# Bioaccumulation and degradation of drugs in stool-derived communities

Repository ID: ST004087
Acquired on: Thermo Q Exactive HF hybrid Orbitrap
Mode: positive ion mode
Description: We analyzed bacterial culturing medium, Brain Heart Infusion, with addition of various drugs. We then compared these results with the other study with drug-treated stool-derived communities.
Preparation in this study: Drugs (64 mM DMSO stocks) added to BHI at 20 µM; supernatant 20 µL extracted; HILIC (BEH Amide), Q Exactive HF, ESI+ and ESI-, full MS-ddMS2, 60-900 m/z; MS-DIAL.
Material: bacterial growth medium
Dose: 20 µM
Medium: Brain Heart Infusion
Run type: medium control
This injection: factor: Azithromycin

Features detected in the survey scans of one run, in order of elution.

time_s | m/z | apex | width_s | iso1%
177 | 158.092 | 3.9e6 | 2 | -
177 | 457.277 | 2.6e6 | 3 | -
177 | 336.140 | 1.6e6 | 3 | -
177 | 400.231 | 1.4e6 | 3 | -
177 | 582.302 | 1.1e6 | 4 | 82
177 | 252.134 | 1.1e6 | 2 | -
177 | 70.066 | 1.1e6 | 3 | -
177 | 414.246 | 1.1e6 | 2 | -
177 | 258.187 | 9.9e5 | 3 | -
177 | 329.193 | 7.2e5 | 4 | -
177 | 315.713 | 6.6e5 | 4 | -
177 | 427.230 | 6.5e5 | 2 | -
177 | 265.239 | 5.5e5 | 5 | -
177 | 114.103 | 4.8e5 | 2 | -
177 | 111.056 | 3.6e5 | 8 | -
177 | 181.157 | 8.5e5 | 2 | -
177 | 241.130 | 6.2e5 | 2 | -
177 | 197.101 | 4.8e5 | 2 | -
178 | 138.137 | 2.6e6 | 2 | -
178 | 263.087 | 2.2e6 | 2 | -
178 | 577.247 | 2.1e6 | 2 | -
178 | 174.135 | 1.2e6 | 2 | -
178 | 112.087 | 1.2e6 | 3 | -
178 | 101.108 | 1.1e6 | 2 | -
178 | 438.736 | 9.7e5 | 2 | -
178 | 191.066 | 8.6e5 | 2 | -
178 | 696.340 | 7.6e5 | 4 | -
178 | 388.231 | 6.7e5 | 5 | -
178 | 113.071 | 6.1e5 | 4 | -
178 | 475.288 | 5.9e5 | 5 | -
178 | 97.040 | 5.3e5 | 5 | -
178 | 723.352 | 5.3e5 | 4 | -
178 | 335.156 | 5.3e5 | 4 | -
178 | 146.129 | 5.0e5 | 2 | -
178 | 108.056 | 4.6e5 | 4 | -
178 | 169.095 | 4.1e5 | 3 | -
178 | 372.224 | 2.8e6 | 2 | -
178 | 293.218 | 2.2e6 | 2 | -
178 | 317.193 | 2.1e6 | 2 | -
178 | 313.187 | 1.7e6 | 2 | -
178 | 112.076 | 1.2e6 | 2 | -
178 | 322.708 | 1.2e6 | 3 | -
178 | 147.614 | 1.1e6 | 2 | -
178 | 102.092 | 1.0e6 | 3 | -
178 | 92.131 | 9.9e5 | 2 | -
178 | 611.304 | 9.3e5 | 2 | -
178 | 431.261 | 6.6e5 | 3 | -
178 | 390.235 | 6.4e5 | 2 | -
178 | 430.241 | 3.8e6 | 2 | 22
178 | 257.234 | 3.5e6 | 2 | -
178 | 490.215 | 3.2e6 | 2 | -
178 | 396.237 | 3.0e6 | 2 | -
178 | 247.658 | 2.7e6 | 4 | -
178 | 494.309 | 2.4e6 | 2 | 23
178 | 360.224 | 1.5e6 | 4 | -
178 | 70.066 | 1.4e6 | 3 | -
178 | 669.352 | 1.1e6 | 3 | 79
178 | 231.623 | 1.0e6 | 2 | -
178 | 301.187 | 9.1e5 | 2 | -
178 | 411.217 | 7.3e5 | 2 | -
178 | 111.092 | 6.1e5 | 2 | -
178 | 604.297 | 3.8e5 | 2 | -
179 | 213.098 | 2.9e6 | 4 | -
179 | 289.187 | 2.8e6 | 3 | -
179 | 391.201 | 1.8e6 | 2 | -
179 | 493.178 | 8.7e5 | 2 | -
179 | 425.262 | 8.6e5 | 1 | -
179 | 477.752 | 7.8e5 | 3 | -
179 | 219.147 | 5.9e5 | 2 | -
179 | 120.607 | 4.8e5 | 2 | -
179 | 99.092 | 3.9e5 | 4 | -
179 | 321.141 | 3.3e6 | 2 | 12
179 | 391.146 | 2.4e6 | 2 | -
179 | 257.124 | 2.0e6 | 4 | -
179 | 285.119 | 1.5e6 | 3 | -
179 | 260.053 | 1.2e6 | 2 | -
179 | 347.204 | 1.1e6 | 3 | -
179 | 447.257 | 1.0e6 | 4 | -
179 | 558.325 | 1.0e6 | 2 | -
179 | 695.343 | 9.2e5 | 2 | 79
179 | 257.179 | 9.1e5 | 2 | -
179 | 267.156 | 7.0e5 | 2 | -
179 | 129.121 | 6.3e5 | 2 | -
179 | 439.590 | 6.1e5 | 2 | -
179 | 64.033 | 5.7e5 | 2 | -
179 | 80.050 | 5.5e5 | 6 | -
179 | 461.272 | 5.5e5 | 2 | -
179 | 587.292 | 5.2e5 | 1 | -
179 | 437.246 | 4.7e5 | 2 | -
179 | 64.088 | 3.9e5 | 2 | -
180 | 319.198 | 2.5e6 | 3 | 19
180 | 522.764 | 1.7e6 | 2 | 61
180 | 219.134 | 1.6e6 | 2 | -
180 | 375.199 | 1.5e6 | 2 | -
180 | 416.226 | 1.0e6 | 2 | -
180 | 657.329 | 1.0e6 | 3 | 87
180 | 314.146 | 9.1e5 | 3 | -
180 | 249.072 | 8.4e5 | 2 | -
180 | 534.253 | 7.6e5 | 2 | -
180 | 549.248 | 6.2e5 | 2 | -
180 | 225.645 | 6.0e5 | 3 | -
180 | 406.158 | 5.8e5 | 3 | -
180 | 331.198 | 4.2e5 | 2 | -
180 | 458.237 | 4.2e5 | 2 | -
180 | 353.175 | 3.3e5 | 3 | -
180 | 347.193 | 3.2e6 | 3 | 13
180 | 266.179 | 2.8e6 | 2 | 21
180 | 319.161 | 2.0e6 | 3 | -
180 | 318.130 | 1.8e6 | 3 | -
180 | 222.656 | 1.6e6 | 4 | -
180 | 416.298 | 1.3e6 | 4 | -
180 | 523.754 | 1.2e6 | 3 | 53
180 | 662.318 | 1.2e6 | 2 | 109
180 | 221.077 | 1.1e6 | 2 | -
180 | 473.272 | 1.1e6 | 3 | -
180 | 489.267 | 9.9e5 | 4 | 26
180 | 578.797 | 7.9e5 | 2 | -
180 | 226.082 | 7.2e5 | 2 | -
180 | 377.215 | 5.9e5 | 2 | -
180 | 418.229 | 5.4e5 | 3 | -
180 | 287.148 | 4.6e5 | 2 | -
180 | 127.087 | 4.3e5 | 5 | -
180 | 327.221 | 4.2e5 | 3 | -
180 | 406.219 | 3.5e5 | 4 | -
180 | 340.198 | 3.4e5 | 6 | -
180 | 633.346 | 3.4e5 | 2 | -
180 | 62.039 | 3.3e5 | 2 | -
181 | 208.653 | 3.4e6 | 4 | 17
181 | 333.188 | 2.0e6 | 3 | 18
181 | 251.167 | 1.9e6 | 3 | 24
181 | 388.292 | 1.6e6 | 4 | 27
181 | 294.148 | 1.5e6 | 3 | -
181 | 244.172 | 8.7e5 | 2 | -
181 | 230.168 | 8.3e5 | 3 | -
181 | 349.207 | 7.1e5 | 2 | -
181 | 429.246 | 6.4e5 | 3 | -
181 | 322.155 | 6.3e5 | 2 | -
181 | 374.215 | 6.3e5 | 3 | -
181 | 233.125 | 6.1e5 | 4 | -
181 | 376.146 | 5.9e5 | 3 | -
181 | 287.244 | 5.7e5 | 3 | -
181 | 323.200 | 5.0e5 | 1 | -
181 | 258.175 | 4.1e5 | 2 | -
181 | 445.314 | 4.0e5 | 5 | -
181 | 588.294 | 3.8e5 | 3 | -
181 | 459.330 | 3.7e5 | 3 | -
181 | 377.131 | 4.2e6 | 2 | 13
181 | 270.120 | 2.9e6 | 3 | -
181 | 649.820 | 2.0e6 | 3 | 64
181 | 361.183 | 1.7e6 | 3 | -
181 | 338.513 | 1.6e6 | 3 | 61
181 | 467.741 | 1.6e6 | 2 | 36
181 | 194.650 | 1.5e6 | 4 | 30
181 | 215.648 | 1.1e6 | 3 | -
181 | 163.108 | 1.0e6 | 3 | -
181 | 405.210 | 7.7e5 | 2 | -
181 | 263.161 | 7.0e5 | 5 | -
181 | 237.176 | 6.9e5 | 2 | -
181 | 279.677 | 6.5e5 | 3 | -
181 | 409.735 | 6.1e5 | 3 | -
181 | 349.217 | 6.1e5 | 2 | -
181 | 525.316 | 5.9e5 | 3 | -
181 | 803.379 | 5.2e5 | 2 | -
181 | 287.177 | 5.1e5 | 3 | -
181 | 256.645 | 5.0e5 | 4 | -
181 | 294.690 | 4.8e5 | 3 | -
181 | 434.237 | 4.0e5 | 2 | -
181 | 342.141 | 3.4e5 | 2 | -
181 | 341.157 | 3.4e5 | 2 | -
181 | 205.118 | 1.3e6 | 3 | -
181 | 404.227 | 1.2e6 | 3 | 39
181 | 277.151 | 1.2e6 | 2 | -
181 | 377.203 | 9.8e5 | 3 | -
181 | 473.345 | 7.9e5 | 3 | -
181 | 360.199 | 7.6e5 | 4 | -
181 | 526.773 | 6.7e5 | 3 | 78
181 | 654.358 | 6.4e5 | 3 | 38
181 | 244.124 | 6.1e5 | 2 | -
181 | 258.679 | 5.6e5 | 3 | -
181 | 459.257 | 4.8e5 | 2 | -
181 | 315.688 | 4.6e5 | 3 | -
181 | 287.673 | 4.3e5 | 2 | -
181 | 448.240 | 3.9e5 | 3 | -
181 | 287.681 | 3.8e5 | 3 | -
181 | 369.735 | 3.8e5 | 3 | -
181 | 321.208 | 3.7e5 | 3 | -
181 | 236.168 | 3.5e5 | 2 | -
181 | 411.246 | 3.4e5 | 3 | -
182 | 397.256 | 4.8e6 | 3 | 18
182 | 591.294 | 4.0e6 | 3 | 61
182 | 387.713 | 2.4e6 | 2 | 42
182 | 199.132 | 1.8e6 | 3 | 25
182 | 271.104 | 1.2e6 | 3 | -
182 | 376.219 | 1.1e6 | 3 | -
182 | 551.231 | 1.1e6 | 2 | -
182 | 414.217 | 8.2e5 | 4 | 40
182 | 402.283 | 7.6e5 | 2 | -
182 | 618.310 | 6.7e5 | 3 | 30
182 | 489.115 | 6.7e5 | 2 | -
182 | 273.174 | 6.4e5 | 3 | 29
